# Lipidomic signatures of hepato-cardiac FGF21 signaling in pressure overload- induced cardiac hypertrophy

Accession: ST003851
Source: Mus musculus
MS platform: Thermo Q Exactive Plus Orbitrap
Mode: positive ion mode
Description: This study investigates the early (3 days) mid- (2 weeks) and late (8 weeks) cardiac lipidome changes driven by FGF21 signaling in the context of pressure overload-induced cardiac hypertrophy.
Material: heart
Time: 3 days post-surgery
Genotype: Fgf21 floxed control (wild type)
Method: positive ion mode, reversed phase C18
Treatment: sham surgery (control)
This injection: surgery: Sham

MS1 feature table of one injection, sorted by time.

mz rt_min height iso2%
225.2088 0.52 4.1e6 -
211.1934 0.52 2.8e6 -
239.2246 0.52 2.2e6 -
485.3575 0.53 1.8e7 -
243.1824 0.53 1.8e7 -
229.1541 0.53 1.2e7 -
384.7711 0.53 9.7e6 -
221.1695 0.53 7.7e6 -
362.7580 0.53 6.7e6 -
268.1033 0.53 5.6e6 -
204.1227 0.53 2.5e6 -
316.2110 0.56 2.5e7 -
204.1703 0.56 1.1e7 -
272.1849 0.56 5.1e6 -
162.1122 0.56 4.9e6 -
239.1484 0.56 4.7e6 -
160.1329 0.56 3.9e6 -
162.1291 0.56 3.2e6 -
195.1224 0.56 3.0e6 -
344.2270 0.56 2.6e6 -
283.1744 0.56 2.3e6 -
504.3472 0.56 2.3e6 -
388.2531 0.56 2.0e6 -
151.0350 0.60 6.7e6 16
434.7795 0.60 3.3e6 -
182.1901 0.60 3.2e6 -
300.1992 0.60 3.1e6 -
251.1847 0.60 2.9e6 -
467.3472 0.60 2.0e6 -
170.0659 0.63 8.0e6 16
583.3771 0.66 5.6e6 -
316.2476 0.66 4.3e6 -
344.2061 0.66 3.3e6 -
228.1954 0.66 2.2e6 -
342.2632 0.70 2.8e6 -
368.2788 0.73 6.8e6 -
432.2500 0.77 9.5e6 -
344.2788 0.77 9.0e6 -
346.3095 0.77 3.2e6 -
724.9657 0.77 2.5e6 -
388.3050 0.80 2.0e6 -
304.2991 0.84 1.7e7 -
370.2945 0.84 1.1e7 -
567.3637 0.84 3.4e6 -
396.3102 0.87 2.0e7 3
440.3364 0.88 5.8e6 4
446.3256 0.88 2.3e6 -
372.3100 0.95 3.4e7 2
568.3393 0.95 3.1e7 -
399.2497 0.95 6.1e6 -
486.3546 0.95 4.3e6 -
279.1584 0.95 2.4e6 -
422.3256 0.95 2.2e6 -
500.3702 0.95 2.2e6 -
544.3390 0.99 9.2e6 -
416.3363 0.99 6.4e6 -
472.3413 0.99 4.4e6 -
850.5414 0.99 2.9e6 -
398.3256 1.02 2.0e7 3
332.3304 1.06 1.0e8 3
520.3388 1.06 2.5e7 5
448.3410 1.06 7.5e6 -
634.4516 1.06 2.7e6 -
424.3412 1.08 3.4e7 4
442.3517 1.08 5.0e6 -
590.4257 1.08 4.2e6 -
546.3993 1.11 4.8e6 -
502.3732 1.14 3.9e6 -
366.3359 1.14 3.2e6 -
458.3470 1.16 3.1e6 -
326.3775 1.16 2.1e6 -
466.2922 1.18 4.8e6 3
496.3389 1.26 2.2e8 5
360.3614 1.26 2.9e7 3
530.3462 1.26 9.1e6 -
518.3205 1.26 6.4e6 3
502.3136 1.26 5.4e6 -
485.2897 1.26 4.2e6 -
544.3617 1.26 3.4e6 -
586.4089 1.26 2.2e6 -
400.3412 1.30 4.6e7 3
522.3544 1.33 1.1e7 4
454.2920 1.33 3.5e6 -
426.3572 1.35 3.0e7 4
444.3676 1.35 2.9e6 4
368.3512 1.43 2.6e6 -
360.3620 1.45 4.0e7 3
682.3632 1.45 5.3e6 7
654.3321 1.45 4.4e6 7
724.4102 1.45 3.4e6 10
637.3052 1.45 2.7e6 7
738.4255 1.45 2.4e6 10
452.3729 1.45 2.3e6 -
696.3785 1.45 2.0e6 8
510.3554 1.50 2.7e6 4
524.3705 1.78 2.2e8 5
546.3515 1.78 7.9e6 5
1047.7333 1.78 2.4e6 21
582.4229 1.78 2.0e6 5
428.3726 1.81 2.3e7 4
